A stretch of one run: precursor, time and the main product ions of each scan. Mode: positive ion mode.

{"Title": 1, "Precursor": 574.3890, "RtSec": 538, "mz": [95.085, 97.102, 99.081, 123.118, 147.119, 157.123, 279.233, 387.329, 461.365, 553.362, 553.865, 555.442, 557.457, 571.395, 571.440, 572.452, 574.389], "intensity": [0.5, 0.5, 0.5, 0.6, 0.6, 0.9, 1.1, 0.7, 0.6, 0.7, 0.7, 0.5, 1.0, 0.6, 0.7, 0.5, 100.0]}

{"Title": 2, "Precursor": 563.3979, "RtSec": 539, "mz": [99.081, 115.075, 144.082, 157.124, 226.950, 233.180, 249.110, 411.275, 527.355, 543.370, 560.307, 560.376, 560.477, 561.379, 561.693], "intensity": [10.4, 5.9, 4.9, 32.4, 8.9, 5.0, 8.2, 5.5, 5.6, 4.6, 7.6, 5.5, 11.7, 100.0, 6.8]}

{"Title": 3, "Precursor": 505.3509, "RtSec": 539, "mz": [502.333, 503.205, 503.335, 505.349], "intensity": [1.8, 1.8, 100.0, 91.5]}

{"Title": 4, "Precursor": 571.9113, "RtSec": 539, "mz": [109.103, 115.076, 123.117, 147.118, 157.123, 173.135, 217.106, 279.234, 371.242, 387.326, 461.362, 537.424, 553.365, 553.873, 554.377, 555.437, 556.444, 557.453, 569.318, 569.437], "intensity": [21.8, 28.1, 17.4, 16.5, 56.3, 27.0, 46.6, 29.6, 17.3, 39.9, 33.4, 16.0, 66.9, 36.9, 20.9, 27.0, 19.0, 33.1, 28.0, 100.0]}

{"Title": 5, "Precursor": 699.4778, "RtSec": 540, "mz": [117.091, 175.135, 233.179, 401.234, 563.385, 687.190, 695.991, 696.202, 696.401, 696.474, 696.598, 697.482, 699.477], "intensity": [0.8, 0.6, 0.7, 0.6, 0.5, 0.6, 1.3, 1.0, 1.4, 0.6, 0.5, 0.9, 100.0]}

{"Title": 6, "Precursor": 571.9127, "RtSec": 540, "mz": [81.071, 95.089, 157.123, 163.114, 175.150, 217.107, 237.186, 277.217, 279.234, 387.327, 389.344, 425.342, 461.360, 537.439, 553.365, 553.869, 555.451, 557.460, 569.309, 569.439], "intensity": [18.9, 11.6, 40.8, 12.1, 19.0, 23.3, 12.8, 13.3, 29.6, 16.2, 16.5, 11.8, 17.5, 11.7, 58.5, 47.1, 13.5, 24.0, 17.8, 100.0]}

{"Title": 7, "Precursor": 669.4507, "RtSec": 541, "mz": [133.088, 144.081, 166.092, 188.101, 210.122, 215.166, 642.957, 643.163, 652.166, 652.781, 655.111, 657.363, 660.781, 665.859, 666.135, 666.442, 666.500, 666.754, 667.194, 667.510, 667.950, 669.449], "intensity": [1.4, 1.4, 2.1, 1.2, 0.9, 1.1, 0.9, 1.3, 1.3, 1.1, 1.1, 1.0, 1.1, 1.1, 1.8, 2.2, 1.8, 0.9, 1.2, 6.3, 1.7, 100.0]}

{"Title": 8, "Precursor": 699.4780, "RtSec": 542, "mz": [117.092, 175.134, 186.126, 389.252, 401.231, 563.380, 661.437, 669.453, 687.193, 695.990, 696.196, 696.400, 696.459, 697.460, 699.478], "intensity": [1.0, 0.7, 0.5, 0.6, 1.0, 0.6, 0.6, 0.6, 0.5, 0.7, 1.7, 1.5, 0.8, 1.1, 100.0]}

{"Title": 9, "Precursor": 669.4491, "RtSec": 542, "mz": [89.062, 144.077, 157.122, 177.115, 188.104, 232.130, 642.969, 643.169, 648.420, 648.932, 657.725, 660.569, 665.888, 666.128, 666.372, 666.416, 666.454, 666.639, 666.947, 667.455, 667.509, 669.449], "intensity": [1.3, 1.6, 2.8, 1.3, 1.6, 1.5, 1.3, 1.3, 1.2, 1.4, 1.3, 1.3, 1.9, 2.1, 1.9, 1.7, 1.7, 1.2, 1.9, 5.7, 10.6, 100.0]}

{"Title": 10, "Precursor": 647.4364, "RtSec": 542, "mz": [166.092, 177.113, 317.174, 337.107, 626.920, 634.359, 634.561, 634.767, 635.190, 643.871, 643.934, 644.119, 644.367, 644.438, 644.491, 644.754, 645.092, 645.364, 645.443, 645.709, 645.935, 647.436], "intensity": [0.9, 0.8, 3.5, 12.7, 0.9, 1.8, 2.0, 2.1, 1.5, 0.9, 1.0, 1.3, 1.6, 4.0, 2.2, 1.5, 1.7, 2.3, 5.7, 1.4, 1.5, 100.0]}

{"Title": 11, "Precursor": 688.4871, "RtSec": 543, "mz": [117.091, 133.085, 144.078, 157.107, 157.124, 233.175, 371.244, 389.253, 447.294, 505.339, 621.419, 651.774, 660.774, 678.193, 678.383, 678.588, 679.462, 685.507, 686.442, 686.526, 686.732, 688.495], "intensity": [53.8, 37.9, 25.3, 25.5, 47.4, 25.5, 26.4, 33.4, 42.8, 38.7, 29.2, 24.4, 30.8, 22.1, 32.5, 41.9, 35.0, 100.0, 71.7, 64.6, 42.6, 44.2]}

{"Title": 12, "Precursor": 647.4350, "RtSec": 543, "mz": [99.082, 144.079, 157.124, 317.173, 318.177, 337.105, 626.411, 634.152, 634.351, 634.558, 634.764, 635.356, 644.104, 644.367, 644.417, 644.750, 645.082, 645.357, 645.430, 645.697, 645.756, 647.436], "intensity": [1.1, 0.9, 1.5, 2.7, 0.8, 9.0, 0.8, 1.6, 1.1, 1.1, 1.0, 1.1, 1.1, 0.8, 2.5, 1.1, 1.2, 1.7, 5.0, 1.7, 0.8, 100.0]}

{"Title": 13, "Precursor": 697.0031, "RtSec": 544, "mz": [99.083, 117.091, 133.087, 144.076, 188.106, 210.120, 313.203, 337.105, 389.248, 401.228, 447.287, 505.339, 522.527, 563.376, 655.246, 661.437, 679.462, 686.981, 693.454, 694.374, 694.459, 695.470], "intensity": [15.1, 19.8, 18.0, 20.0, 22.8, 16.7, 15.4, 16.7, 19.0, 28.4, 15.3, 28.6, 22.8, 17.3, 14.5, 15.2, 14.4, 15.4, 100.0, 14.8, 93.0, 46.0]}

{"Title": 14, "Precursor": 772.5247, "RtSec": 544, "mz": [117.093, 166.092, 337.113, 414.303, 415.301, 457.320, 637.360, 638.357, 641.412, 655.246, 700.476, 754.162, 768.487, 769.010, 769.436, 769.491, 769.547, 769.901, 769.998, 770.520, 770.553, 772.525], "intensity": [1.9, 3.1, 3.4, 6.5, 1.6, 1.8, 1.5, 1.6, 2.3, 1.8, 1.7, 2.2, 2.6, 3.5, 3.0, 5.4, 6.7, 2.0, 2.9, 4.6, 4.7, 100.0]}

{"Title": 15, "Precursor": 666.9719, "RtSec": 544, "mz": [133.087, 144.077, 157.123, 177.114, 215.162, 254.145, 634.354, 643.158, 643.354, 651.777, 651.973, 652.173, 657.369, 663.463, 663.951, 664.437, 664.476, 664.551, 664.717, 664.875, 664.942, 665.454], "intensity": [15.9, 18.4, 28.2, 17.2, 14.2, 25.7, 16.2, 14.2, 17.7, 37.1, 69.6, 59.8, 16.4, 100.0, 17.7, 58.9, 72.9, 35.9, 42.2, 21.5, 20.4, 99.9]}

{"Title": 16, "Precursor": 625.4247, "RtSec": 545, "mz": [166.093, 331.955, 393.970, 395.968, 413.977, 415.973, 455.989, 457.987, 475.993, 477.991, 540.004, 541.003, 558.019, 604.438, 622.029, 622.350, 622.441, 623.032, 623.442, 625.422], "intensity": [1.0, 2.4, 2.4, 1.0, 1.8, 2.0, 2.5, 1.2, 3.2, 4.3, 14.1, 2.0, 4.9, 1.1, 100.0, 1.1, 4.0, 25.8, 2.5, 68.9]}

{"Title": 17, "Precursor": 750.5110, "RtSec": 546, "mz": [117.092, 175.131, 188.104, 233.176, 722.610, 725.497, 725.833, 726.166, 726.511, 731.917, 746.982, 747.436, 747.506, 747.554, 747.746, 748.000, 748.097, 748.423, 748.531, 748.754, 748.829, 750.510], "intensity": [1.6, 2.0, 1.5, 1.5, 1.7, 2.7, 3.3, 3.1, 1.9, 1.8, 3.0, 1.8, 6.1, 5.1, 1.7, 2.6, 2.5, 1.9, 2.7, 1.5, 5.1, 100.0]}

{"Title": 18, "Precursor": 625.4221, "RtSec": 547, "mz": [331.956, 351.959, 393.973, 413.977, 415.970, 455.986, 475.995, 477.987, 540.005, 541.011, 558.014, 604.396, 604.896, 608.340, 613.350, 622.029, 622.355, 622.442, 623.033, 623.447, 625.422], "intensity": [1.0, 0.9, 1.5, 1.1, 1.1, 1.8, 2.7, 3.5, 8.2, 0.9, 2.5, 1.0, 0.9, 0.8, 0.8, 73.6, 0.9, 2.3, 18.3, 3.1, 100.0]}

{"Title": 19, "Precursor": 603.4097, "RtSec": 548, "mz": [157.123, 582.382, 582.886, 590.328, 590.529, 600.361, 600.465, 600.582, 600.732, 601.063, 601.334, 601.407, 601.468, 601.583, 601.675, 601.734, 603.409], "intensity": [1.0, 0.9, 1.0, 0.7, 0.5, 0.6, 1.6, 0.9, 2.1, 2.8, 0.5, 3.0, 1.4, 0.5, 0.8, 1.0, 100.0]}

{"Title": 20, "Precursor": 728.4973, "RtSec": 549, "mz": [117.093, 175.132, 184.072, 337.109, 659.420, 661.440, 662.442, 709.898, 710.149, 713.409, 713.606, 714.215, 724.968, 725.392, 725.497, 725.750, 725.830, 726.001, 726.167, 726.500, 726.835, 728.497], "intensity": [0.9, 0.6, 0.7, 0.6, 0.7, 1.8, 0.7, 1.2, 0.7, 1.0, 0.6, 0.7, 0.9, 0.7, 17.8, 0.8, 19.6, 0.6, 12.9, 7.0, 2.7, 100.0]}

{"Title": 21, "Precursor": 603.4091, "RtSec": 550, "mz": [157.124, 582.388, 582.887, 600.473, 600.728, 601.062, 601.409, 601.469, 603.409], "intensity": [0.9, 1.1, 1.1, 0.7, 0.7, 0.5, 1.4, 0.7, 100.0]}

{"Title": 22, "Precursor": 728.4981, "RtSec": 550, "mz": [117.092, 175.134, 184.075, 447.290, 661.435, 725.412, 725.499, 725.741, 725.831, 725.980, 726.166, 726.500, 726.836, 728.498], "intensity": [1.3, 0.7, 0.6, 0.6, 1.0, 0.6, 13.9, 0.7, 14.8, 0.6, 10.9, 5.1, 1.9, 100.0]}

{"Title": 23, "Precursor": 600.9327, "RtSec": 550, "mz": [115.077, 157.123, 247.131, 582.386, 582.891, 583.387, 597.445, 597.907, 598.335, 598.452, 598.924, 599.141, 599.344], "intensity": [9.7, 28.5, 8.5, 38.8, 25.5, 9.1, 88.2, 14.9, 7.8, 100.0, 12.6, 17.2, 25.1]}

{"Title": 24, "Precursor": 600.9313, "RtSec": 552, "mz": [157.124, 429.284, 582.389, 582.889, 583.392, 597.447, 598.339, 598.450, 598.673, 598.845, 598.936, 599.135, 599.336], "intensity": [37.5, 10.8, 39.6, 33.7, 12.6, 87.1, 10.1, 100.0, 10.6, 11.2, 19.7, 39.6, 18.0]}

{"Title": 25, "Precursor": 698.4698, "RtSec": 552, "mz": [157.123, 177.113, 226.955, 337.108, 401.235, 641.406, 661.435, 669.584, 674.716, 687.191, 687.380, 687.584, 695.486, 695.538, 695.793, 695.992, 696.197, 696.392, 696.464, 696.595, 696.803, 698.470], "intensity": [2.3, 1.2, 1.4, 1.6, 2.1, 1.1, 1.3, 1.4, 1.4, 1.8, 1.3, 1.3, 2.1, 1.9, 3.2, 4.1, 6.4, 3.2, 2.2, 1.8, 1.2, 100.0]}

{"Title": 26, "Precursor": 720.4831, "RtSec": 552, "mz": [99.079, 115.078, 117.092, 157.123, 175.133, 184.074, 313.200, 331.207, 389.249, 447.294, 505.334, 621.426, 679.460, 704.597, 704.800, 717.486, 717.793, 718.129, 718.509, 718.742, 718.955, 720.482], "intensity": [2.7, 2.9, 5.6, 5.6, 7.2, 6.4, 2.2, 2.2, 4.1, 4.6, 3.9, 2.6, 3.1, 2.7, 3.0, 9.2, 3.5, 2.2, 3.1, 3.1, 2.8, 100.0]}

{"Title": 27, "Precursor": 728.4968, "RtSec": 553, "mz": [117.091, 184.076, 337.103, 389.249, 447.295, 505.332, 563.373, 661.438, 698.465, 725.498, 725.746, 725.832, 726.164, 726.500, 726.832, 728.497], "intensity": [0.8, 0.5, 1.1, 0.7, 0.5, 0.6, 0.6, 0.7, 0.5, 9.8, 0.6, 11.4, 7.5, 4.0, 1.3, 100.0]}

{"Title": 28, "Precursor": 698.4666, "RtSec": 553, "mz": [99.081, 157.123, 177.119, 232.133, 337.109, 401.232, 641.414, 642.424, 661.440, 687.191, 687.793, 695.400, 695.483, 695.788, 695.997, 696.196, 696.398, 696.460, 696.543, 696.598, 696.771, 698.470], "intensity": [0.8, 1.9, 1.3, 1.0, 0.8, 0.8, 1.8, 1.4, 0.8, 1.6, 0.8, 1.4, 2.5, 1.4, 3.5, 4.1, 4.2, 2.7, 1.3, 2.2, 1.1, 100.0]}

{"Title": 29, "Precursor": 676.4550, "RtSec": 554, "mz": [99.082, 144.077, 157.123, 337.068, 337.104, 338.111, 365.137, 639.461, 641.417, 651.965, 652.162, 660.571, 660.777, 660.969, 661.180, 661.371, 673.500, 673.756, 674.437, 674.503, 674.711, 676.456], "intensity": [0.9, 0.9, 1.9, 0.9, 6.1, 1.3, 10.0, 1.9, 1.8, 0.8, 0.9, 1.5, 2.4, 2.1, 1.7, 1.0, 8.9, 1.3, 2.1, 4.7, 2.5, 100.0]}

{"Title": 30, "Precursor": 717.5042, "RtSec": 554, "mz": [99.082, 117.090, 157.126, 175.135, 184.075, 233.172, 371.242, 389.251, 447.295, 505.336, 621.413, 661.454, 679.467, 699.402, 704.797, 705.215, 714.000, 714.208, 714.414, 714.474, 714.527, 715.516], "intensity": [48.0, 46.1, 50.8, 46.9, 82.0, 39.8, 52.7, 67.0, 82.0, 46.1, 37.7, 65.1, 40.0, 41.2, 51.8, 42.6, 72.9, 43.3, 73.3, 67.0, 71.4, 100.0]}

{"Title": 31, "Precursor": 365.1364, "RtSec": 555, "mz": [90.978, 158.967, 363.207, 365.138], "intensity": [20.8, 15.6, 4.2, 100.0]}

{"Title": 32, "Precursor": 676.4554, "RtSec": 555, "mz": [133.086, 157.123, 337.104, 338.113, 365.103, 365.137, 366.145, 639.454, 641.410, 642.428, 655.438, 655.934, 660.569, 660.780, 660.975, 673.500, 673.771, 674.099, 674.439, 674.503, 674.708, 676.455], "intensity": [0.9, 1.7, 7.1, 1.1, 1.0, 6.7, 1.1, 1.5, 1.1, 0.6, 0.8, 0.9, 1.2, 1.1, 0.9, 7.8, 1.0, 1.4, 2.1, 4.5, 1.7, 100.0]}

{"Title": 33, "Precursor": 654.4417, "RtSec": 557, "mz": [157.121, 279.237, 337.105, 338.108, 339.107, 541.453, 619.431, 633.423, 643.171, 643.355, 643.568, 651.432, 651.468, 651.771, 651.973, 652.173, 652.364, 652.429, 652.480, 652.561, 652.925, 654.443], "intensity": [0.9, 1.1, 17.2, 3.7, 0.8, 0.7, 1.6, 0.8, 1.0, 1.0, 0.6, 1.0, 1.2, 3.0, 2.6, 2.9, 3.2, 1.1, 1.0, 0.7, 1.8, 100.0]}

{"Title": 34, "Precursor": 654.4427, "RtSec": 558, "mz": [81.072, 157.125, 279.234, 337.107, 338.108, 391.190, 405.376, 619.428, 633.924, 642.953, 643.161, 643.359, 651.426, 651.461, 651.770, 651.965, 652.166, 652.375, 652.433, 652.568, 652.932, 654.443], "intensity": [0.8, 1.3, 1.1, 13.3, 4.4, 0.6, 0.7, 1.1, 0.8, 0.9, 0.8, 0.8, 0.8, 1.0, 1.2, 2.1, 1.3, 1.2, 1.7, 0.7, 1.0, 100.0]}

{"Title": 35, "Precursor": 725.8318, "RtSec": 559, "mz": [117.091, 313.198, 337.104, 409.269, 438.294, 447.294, 467.308, 621.411, 661.439, 667.334, 679.463, 709.909, 713.601, 722.226, 722.412, 722.495, 722.603, 722.813, 723.391, 723.486, 723.546, 725.833], "intensity": [1.9, 1.8, 2.3, 2.5, 3.0, 2.4, 3.0, 1.8, 3.9, 3.0, 3.1, 2.2, 2.4, 1.9, 3.0, 3.3, 2.0, 3.3, 14.8, 3.7, 3.6, 100.0]}

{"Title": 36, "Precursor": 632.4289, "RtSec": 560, "mz": [144.078, 157.124, 158.965, 226.952, 611.405, 611.913, 616.554, 616.748, 616.934, 629.411, 629.493, 629.740, 630.077, 630.419, 630.474, 630.688, 630.919, 632.430], "intensity": [0.8, 0.9, 0.9, 1.5, 0.9, 0.9, 0.8, 0.7, 0.7, 1.9, 1.3, 1.2, 1.2, 1.3, 0.5, 1.3, 0.7, 100.0]}

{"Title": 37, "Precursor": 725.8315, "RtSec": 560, "mz": [117.092, 175.132, 184.073, 313.201, 337.107, 389.249, 438.288, 447.288, 496.336, 496.842, 505.334, 661.441, 667.328, 722.414, 722.609, 722.802, 722.997, 723.290, 723.395, 723.468, 723.512, 725.832], "intensity": [1.7, 2.3, 2.0, 1.8, 2.8, 2.4, 2.1, 1.6, 1.9, 1.6, 2.1, 2.6, 3.2, 2.0, 3.1, 3.4, 2.2, 1.5, 14.4, 3.0, 3.2, 100.0]}

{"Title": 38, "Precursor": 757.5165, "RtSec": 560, "mz": [117.091, 175.134, 233.176, 337.109, 365.133, 445.226, 447.293, 476.272, 643.425, 727.490, 728.000, 728.494, 753.930, 754.187, 754.431, 754.554, 754.678, 755.186, 755.421, 755.499, 755.558, 757.519], "intensity": [1.1, 0.9, 0.6, 0.6, 0.9, 0.6, 0.6, 0.8, 0.7, 0.6, 0.6, 0.7, 1.0, 1.3, 2.0, 1.3, 1.1, 0.8, 0.6, 1.6, 3.3, 100.0]}

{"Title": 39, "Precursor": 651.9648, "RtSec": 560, "mz": [99.079, 157.124, 177.119, 337.106, 338.111, 429.282, 577.481, 619.437, 629.743, 633.421, 633.924, 648.364, 648.481, 648.870, 648.911, 648.949, 649.455, 649.766, 650.118, 650.429, 651.970], "intensity": [3.5, 6.5, 2.7, 100.0, 18.0, 3.7, 2.8, 2.7, 2.5, 5.9, 3.0, 3.3, 4.1, 3.5, 3.0, 5.7, 11.9, 3.7, 2.6, 4.2, 8.4]}

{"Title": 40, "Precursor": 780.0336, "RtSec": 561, "mz": [117.092, 175.134, 337.103, 447.295, 641.416, 642.418, 643.427, 645.440, 749.498, 750.007, 750.512, 776.191, 776.450, 776.508, 776.699, 776.954, 777.440, 777.523, 777.561, 778.437, 778.506, 780.034], "intensity": [5.3, 2.8, 2.2, 2.3, 7.7, 1.8, 4.1, 2.4, 4.5, 4.3, 1.7, 3.0, 4.9, 2.7, 2.4, 1.9, 2.5, 5.3, 8.8, 2.1, 1.9, 100.0]}

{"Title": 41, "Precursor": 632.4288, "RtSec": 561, "mz": [157.123, 226.952, 611.407, 629.407, 629.487, 630.065, 632.430], "intensity": [0.7, 0.7, 0.9, 1.1, 0.6, 0.6, 100.0]}

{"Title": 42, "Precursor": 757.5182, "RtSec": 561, "mz": [117.091, 186.124, 233.173, 476.275, 477.280, 753.926, 754.185, 754.430, 754.525, 754.687, 755.568, 757.518], "intensity": [0.9, 0.6, 0.5, 3.0, 0.9, 0.5, 1.2, 1.3, 0.7, 1.0, 1.9, 100.0]}

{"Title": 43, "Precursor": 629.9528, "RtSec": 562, "mz": [157.122, 215.167, 611.405, 611.909, 612.410, 616.747, 616.946, 617.151, 626.429, 626.594, 626.851, 626.928, 627.438, 627.476, 627.599], "intensity": [49.4, 23.3, 75.4, 42.0, 25.6, 29.8, 24.3, 21.8, 59.5, 45.0, 27.8, 100.0, 43.1, 47.4, 37.7]}

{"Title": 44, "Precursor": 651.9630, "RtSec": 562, "mz": [99.082, 157.124, 158.128, 337.105, 338.109, 339.115, 633.110, 633.442, 635.161, 648.375, 648.449, 649.440, 649.505, 649.870, 650.451, 651.969], "intensity": [3.9, 13.7, 2.5, 100.0, 18.0, 4.1, 2.9, 3.5, 2.6, 2.9, 4.0, 11.1, 6.5, 3.5, 3.8, 9.5]}

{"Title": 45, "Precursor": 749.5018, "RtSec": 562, "mz": [81.031, 99.081, 117.093, 157.124, 175.133, 233.169, 255.161, 313.204, 337.108, 505.337, 679.464, 725.498, 725.832, 726.169, 726.503, 732.169, 746.518, 747.496, 747.560, 747.745, 747.988, 749.504], "intensity": [1.5, 2.0, 2.9, 3.1, 2.9, 1.4, 1.4, 1.6, 1.6, 2.0, 2.1, 12.5, 14.9, 6.8, 3.4, 2.0, 1.8, 4.8, 1.9, 1.4, 2.0, 100.0]}

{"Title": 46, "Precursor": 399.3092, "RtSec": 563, "mz": [98.095, 129.988, 399.309], "intensity": [2.9, 3.4, 100.0]}

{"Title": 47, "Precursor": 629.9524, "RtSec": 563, "mz": [157.123, 215.167, 429.284, 599.337, 611.408, 611.910, 616.948, 626.428, 626.597, 626.931, 627.427, 627.478, 627.597], "intensity": [84.1, 29.9, 23.3, 20.7, 100.0, 83.3, 20.2, 27.9, 44.7, 34.2, 21.0, 75.5, 28.4]}

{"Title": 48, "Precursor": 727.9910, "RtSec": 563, "mz": [157.125, 184.072, 414.300, 661.435, 663.461, 713.808, 724.397, 725.234, 725.323, 725.373, 725.497, 725.832, 725.982, 726.085, 726.166, 727.992], "intensity": [1.1, 1.6, 2.3, 1.5, 1.4, 1.0, 1.3, 1.2, 1.3, 1.8, 84.0, 100.0, 3.0, 2.1, 74.6, 63.5]}

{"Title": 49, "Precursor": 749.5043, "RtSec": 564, "mz": [99.083, 117.092, 157.123, 175.135, 186.126, 206.137, 233.174, 313.198, 337.105, 389.253, 447.294, 505.331, 563.379, 621.415, 679.447, 725.498, 725.834, 726.161, 726.502, 746.490, 747.521, 749.502], "intensity": [1.8, 5.7, 7.0, 4.4, 1.8, 1.8, 1.8, 2.4, 1.8, 3.1, 2.4, 2.2, 2.5, 2.4, 2.0, 19.5, 20.0, 10.7, 5.5, 4.0, 3.6, 100.0]}

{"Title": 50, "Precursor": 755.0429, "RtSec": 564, "mz": [117.091, 175.135, 186.124, 233.174, 291.217, 389.250, 447.292, 476.276, 477.279, 505.333, 563.370, 621.421, 737.499, 751.505, 751.805, 752.513, 753.493], "intensity": [30.4, 24.0, 16.6, 14.8, 12.1, 24.6, 23.6, 100.0, 23.4, 26.6, 18.5, 22.2, 11.2, 52.1, 14.5, 22.3, 15.4]}

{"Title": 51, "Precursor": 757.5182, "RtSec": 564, "mz": [117.091, 175.133, 447.295, 476.274, 477.275, 505.336, 621.418, 727.490, 727.992, 755.558, 757.519], "intensity": [0.8, 0.7, 0.7, 1.8, 0.7, 0.6, 0.6, 0.6, 0.5, 1.2, 100.0]}

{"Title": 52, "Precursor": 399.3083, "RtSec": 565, "mz": [398.342, 399.223, 399.309], "intensity": [53.5, 4.4, 100.0]}

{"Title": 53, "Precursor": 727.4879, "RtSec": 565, "mz": [157.124, 409.265, 661.434, 724.524, 725.497, 725.650, 725.734, 725.831, 727.490], "intensity": [2.8, 1.2, 1.0, 1.1, 76.0, 1.2, 3.4, 100.0, 75.3]}

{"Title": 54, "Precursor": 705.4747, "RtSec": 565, "mz": [157.123, 158.966, 226.954, 308.295, 353.229, 365.137, 366.141, 641.416, 643.427, 644.014, 645.439, 688.137, 688.387, 696.186, 702.459, 702.967, 703.471, 703.712, 703.963, 705.477], "intensity": [1.4, 0.5, 3.5, 0.6, 0.5, 2.8, 0.6, 1.1, 0.6, 0.5, 0.6, 1.1, 0.5, 0.6, 1.1, 0.6, 1.9, 1.0, 0.9, 100.0]}

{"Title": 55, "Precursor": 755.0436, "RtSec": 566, "mz": [117.092, 175.132, 233.177, 244.165, 337.106, 371.243, 389.254, 447.293, 476.275, 477.275, 505.335, 563.374, 621.416, 679.455, 680.458, 737.497, 751.505, 751.825, 752.153, 752.495, 753.428, 753.542], "intensity": [54.7, 61.5, 39.1, 17.3, 20.5, 26.5, 53.9, 54.4, 59.6, 22.4, 42.7, 41.5, 53.0, 19.8, 20.8, 29.9, 60.3, 45.1, 36.6, 40.6, 18.3, 100.0]}

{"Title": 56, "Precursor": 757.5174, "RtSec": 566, "mz": [117.091, 175.134, 389.251, 447.295, 505.338, 563.379, 727.486, 755.557, 757.518], "intensity": [0.5, 0.6, 0.6, 0.7, 0.7, 0.6, 0.5, 0.6, 100.0]}

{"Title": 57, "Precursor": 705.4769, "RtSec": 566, "mz": [157.123, 158.967, 226.953, 362.926, 365.134, 366.141, 641.412, 642.415, 683.793, 684.457, 684.951, 702.393, 702.456, 702.537, 702.777, 703.110, 703.378, 703.469, 703.715, 705.477], "intensity": [1.6, 0.6, 2.1, 0.6, 2.3, 1.1, 1.5, 0.5, 0.5, 0.9, 0.5, 0.6, 1.1, 0.6, 0.7, 0.6, 0.5, 1.6, 0.5, 100.0]}

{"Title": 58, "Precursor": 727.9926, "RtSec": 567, "mz": [725.498, 725.832, 725.986, 726.167, 726.364, 726.401, 727.991], "intensity": [87.8, 100.0, 2.2, 67.6, 1.0, 1.3, 33.4]}

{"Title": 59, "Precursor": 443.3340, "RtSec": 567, "mz": [128.955, 389.171, 441.315, 443.336], "intensity": [2.7, 3.7, 3.5, 100.0]}

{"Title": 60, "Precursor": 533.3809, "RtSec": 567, "mz": [156.138, 174.149, 226.956, 531.385, 533.380], "intensity": [1.9, 1.6, 1.6, 24.5, 100.0]}

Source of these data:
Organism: Homo sapiens
Instrument: impact
Sample: material: Urine; method: C18 RP-UHPLC, positive mode, Bruker Maxis Impact
Project: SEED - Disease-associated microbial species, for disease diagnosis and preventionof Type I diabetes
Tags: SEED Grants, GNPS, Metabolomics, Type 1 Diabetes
